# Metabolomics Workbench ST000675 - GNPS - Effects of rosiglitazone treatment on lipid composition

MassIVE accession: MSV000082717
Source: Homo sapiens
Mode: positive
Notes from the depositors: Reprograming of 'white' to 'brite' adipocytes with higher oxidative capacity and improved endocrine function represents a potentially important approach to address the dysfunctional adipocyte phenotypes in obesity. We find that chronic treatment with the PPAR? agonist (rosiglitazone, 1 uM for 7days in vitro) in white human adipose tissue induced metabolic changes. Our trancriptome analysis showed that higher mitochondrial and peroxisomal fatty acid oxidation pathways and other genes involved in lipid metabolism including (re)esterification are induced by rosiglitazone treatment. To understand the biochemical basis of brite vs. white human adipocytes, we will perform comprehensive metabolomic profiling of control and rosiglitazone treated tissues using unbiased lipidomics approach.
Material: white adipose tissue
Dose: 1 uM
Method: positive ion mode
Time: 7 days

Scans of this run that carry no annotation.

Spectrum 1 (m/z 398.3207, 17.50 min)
m/z (Th)   Intensity
---------------------
59.0635    5
88.1137    100
102.1284   28
203.0637   6
315.1766   13
338.0138   25
338.9728   16
357.1448   11

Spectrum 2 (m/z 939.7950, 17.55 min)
m/z (Th)   Intensity
---------------------
59.0634    2
854.7219   13
857.7397   4
879.7380   8
881.7521   21
895.7460   1
939.8089   100

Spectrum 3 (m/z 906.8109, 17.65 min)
m/z (Th)   Intensity
---------------------
577.5139   15
579.5303   5
602.5197   5
603.5271   11
604.5349   31
605.5451   100
606.5511   50
607.5574   79
623.4936   5
624.5007   9
626.5124   5
633.5779   18

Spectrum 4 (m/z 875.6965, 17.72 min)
m/z (Th)   Intensity
---------------------
575.5013   54
576.5034   100
577.5159   38
578.5183   68
601.5174   39
602.5203   82
603.5306   8
604.5347   15
858.7579   17
875.7022   37

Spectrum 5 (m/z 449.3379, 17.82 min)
m/z (Th)   Intensity
---------------------
59.0633    42
328.9965   5
387.0368   3
387.0826   5
389.0915   7
449.3349   100

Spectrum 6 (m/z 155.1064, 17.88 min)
m/z (Th)   Intensity
---------------------
53.0426    20
53.0488    5
67.0587    31
109.1047   14
137.0926   16
137.1100   24
155.1082   100

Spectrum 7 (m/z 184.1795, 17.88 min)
m/z (Th)   Intensity
---------------------
55.0220    16
59.0646    16
82.9993    29
83.0089    10
84.0823    10
96.0801    5
100.0401   11
101.0068   24
101.1092   24
102.0889   21
124.0248   100
142.0883   47
142.9299   19
142.9392   6

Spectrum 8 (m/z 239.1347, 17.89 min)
m/z (Th)   Intensity
---------------------
59.0494    11
77.0405    25
105.0354   100
163.0705   37
164.9233   9
221.1564   70

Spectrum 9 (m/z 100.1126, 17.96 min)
m/z (Th)   Intensity
---------------------
55.0583    90
58.0730    8
59.0626    6
83.0882    80
100.1146   100

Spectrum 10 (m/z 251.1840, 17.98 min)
m/z (Th)   Intensity
---------------------
101.0944   7
121.0231   8
121.0347   12
123.0789   4
125.0866   12
149.0200   100
149.0602   4
167.1355   54
168.1030   14
177.0568   47
179.1174   10
205.0856   16
209.1822   64
233.1185   8
251.1805   73

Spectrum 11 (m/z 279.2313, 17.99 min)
m/z (Th)   Intensity
---------------------
98.9767    100
136.9211   6
149.0231   59
158.9967   67
159.0331   60
201.0467   45
205.0885   5
219.0173   14
219.0547   21
219.0882   17

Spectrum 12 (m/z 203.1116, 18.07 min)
m/z (Th)   Intensity
---------------------
82.9992    100
98.9756    15
101.0075   25
101.0161   21
128.9510   9
128.9582   13
143.0184   9
143.0567   95
161.9627   15

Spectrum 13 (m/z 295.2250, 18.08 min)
m/z (Th)   Intensity
---------------------
124.0408   27
152.0388   25
162.1007   46
166.0874   13
193.9210   25
194.0925   33
199.0354   76
201.0451   26
204.1045   26
216.9533   62
235.0443   28
235.0735   18
253.1595   48
259.1785   29
277.2129   100

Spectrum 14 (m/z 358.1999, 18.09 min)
m/z (Th)   Intensity
---------------------
256.9628   34
341.0949   100
358.1977   12

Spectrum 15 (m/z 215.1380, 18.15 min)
m/z (Th)   Intensity
---------------------
98.9742    32
112.9198   41
113.9524   100
131.0818   9
131.9635   18
154.9317   67
154.9711   18
154.9851   44
157.0922   5
172.9431   76
173.1238   42
174.0117   5
197.1181   5
198.1236   81
215.1419   73

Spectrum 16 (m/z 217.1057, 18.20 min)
m/z (Th)   Intensity
---------------------
54.9930    14
57.9386    3
59.0647    17
71.9539    6
83.0448    3
97.9925    4
98.9768    62
99.0138    3
114.9185   7
115.9616   9
116.9534   7
118.0872   3
157.0169   13
157.9760   9
158.0120   29
164.1122   3
172.0165   3
173.0742   4
174.9364   3
175.0727   3
175.9866   15
200.0955   7
200.1366   5
217.1039   100

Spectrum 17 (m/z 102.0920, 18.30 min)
m/z (Th)   Intensity
---------------------
58.0687    9
60.0478    97
60.0841    16
74.0986    6
102.0924   100

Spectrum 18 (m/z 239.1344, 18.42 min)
m/z (Th)   Intensity
---------------------
59.0526    5
77.0423    6
84.0805    2
84.0879    3
98.9772    10
105.0347   20
110.0272   3
117.0876   3
127.0504   7
128.0368   2
138.0545   2
138.9686   2
139.1042   2
152.9158   6
155.0474   8
157.0179   7
158.9923   2
161.0016   4
163.0753   39
169.0975   2
170.0830   12
178.9649   3
180.0800   3
180.9795   6
194.9267   4
197.0937   9
197.1546   3
211.1499   3
220.9557   6
221.1613   3
222.1037   5
239.1361   100
